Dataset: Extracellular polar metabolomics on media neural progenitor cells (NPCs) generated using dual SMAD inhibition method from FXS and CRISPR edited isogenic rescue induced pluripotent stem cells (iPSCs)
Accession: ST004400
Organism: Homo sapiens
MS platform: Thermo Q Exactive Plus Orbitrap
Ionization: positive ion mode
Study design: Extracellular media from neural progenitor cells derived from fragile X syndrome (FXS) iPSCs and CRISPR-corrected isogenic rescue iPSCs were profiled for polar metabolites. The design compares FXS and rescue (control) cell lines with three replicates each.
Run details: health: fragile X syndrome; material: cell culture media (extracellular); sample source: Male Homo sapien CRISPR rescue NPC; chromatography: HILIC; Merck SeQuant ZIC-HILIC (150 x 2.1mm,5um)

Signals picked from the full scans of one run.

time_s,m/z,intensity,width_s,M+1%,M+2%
114,485.289,2.2e5,10,-,-
114,300.199,1.5e5,10,-,-
116,348.201,2.9e5,9,-,-
116,570.386,2.6e5,10,-,-
116,293.222,1.8e5,10,-,-
116,693.456,1.7e5,6,-,-
116,553.407,1.6e5,7,-,-
116,745.485,1.4e5,19,-,-
116,734.479,1.2e5,9,-,-
116,112.327,1.2e5,7,-,-
116,741.572,1.1e5,10,-,-
117,415.211,3.7e5,10,-,-
117,304.175,3.1e5,9,-,-
117,421.317,2.3e5,10,-,-
117,726.472,2.0e5,12,-,-
117,725.386,1.9e5,9,-,-
117,697.455,1.8e5,10,-,-
117,723.971,1.7e5,7,78,-
117,760.494,1.5e5,17,-,-
117,703.459,1.5e5,19,-,-
117,773.001,1.5e5,14,-,-
117,721.558,1.4e5,14,-,-
117,743.486,1.3e5,12,-,-
117,750.488,1.3e5,14,143,-
117,306.218,1.3e5,10,-,-
117,732.390,1.2e5,10,-,-
117,744.395,1.2e5,7,84,-
117,737.565,1.1e5,12,-,-
117,634.402,1.1e5,7,-,-
117,729.143,1.1e5,10,-,-
117,712.965,9.7e4,16,-,-
117,702.123,9.5e4,9,168,-
117,743.026,9.5e4,10,-,-
117,764.582,9.4e4,6,-,-
118,720.469,3.0e5,10,-,-
118,742.400,1.9e5,13,-,-
118,756.493,1.9e5,10,-,-
118,753.490,1.8e5,12,-,-
118,765.497,1.7e5,10,56,-
118,738.938,1.6e5,14,-,-
118,704.543,1.6e5,17,-,-
118,710.463,1.6e5,13,-,-
118,692.453,1.5e5,16,-,-
118,309.217,1.4e5,9,-,-
118,715.467,1.4e5,10,-,-
118,740.297,1.4e5,20,-,-
118,747.486,1.3e5,12,-,-
118,742.936,1.3e5,12,-,-
118,767.042,1.3e5,10,-,-
118,735.481,1.3e5,14,-,-
118,763.039,1.2e5,9,-,-
118,714.465,1.2e5,14,-,-
118,691.371,1.2e5,17,-,-
118,697.286,1.1e5,14,-,-
118,732.560,1.1e5,7,-,-
118,762.949,1.1e5,20,-,-
118,762.498,9.5e4,10,-,-
118,726.926,8.7e4,12,-,-
118,677.441,7.1e4,13,-,-
120,381.286,3.1e5,13,-,-
120,267.123,2.2e5,13,-,-
120,121.065,2.1e5,12,-,-
120,725.473,1.7e5,17,-,-
120,719.468,1.6e5,22,-,-
120,753.403,1.4e5,17,-,-
120,703.536,1.2e5,14,-,-
120,764.495,1.1e5,13,-,-
120,759.492,1.1e5,22,-,-
120,726.641,1.0e5,7,-,-
120,733.749,1.0e5,10,-,-
121,243.183,2.4e5,13,-,-
121,737.482,2.3e5,12,-,-
121,729.476,1.8e5,20,67,75
121,736.478,1.8e5,12,-,-
121,740.389,1.5e5,12,-,-
121,732.476,1.5e5,16,-,-
121,711.963,1.5e5,13,-,-
121,686.447,1.3e5,17,-,-
121,719.300,1.3e5,25,-,-
121,760.577,1.2e5,10,-,-
121,727.018,1.2e5,17,-,-
121,740.484,1.1e5,10,-,-
121,719.544,1.1e5,19,-,-
121,768.498,1.0e5,23,-,-
121,698.538,9.2e4,14,-,-
121,678.431,8.4e4,9,-,-
123,704.461,1.8e5,10,-,-
123,709.464,1.6e5,13,-,-
123,713.466,1.6e5,19,-,-
123,725.555,1.5e5,12,-,-
123,752.488,1.5e5,12,-,-
123,720.549,1.5e5,12,-,-
123,708.461,1.4e5,12,-,-
123,749.488,1.3e5,14,-,-
123,742.484,1.3e5,10,-,-
123,748.572,1.2e5,14,-,-
123,736.393,1.2e5,23,-,-
123,753.579,1.2e5,7,-,-
123,694.785,1.1e5,19,-,-
123,183.078,1.1e5,6,-,-
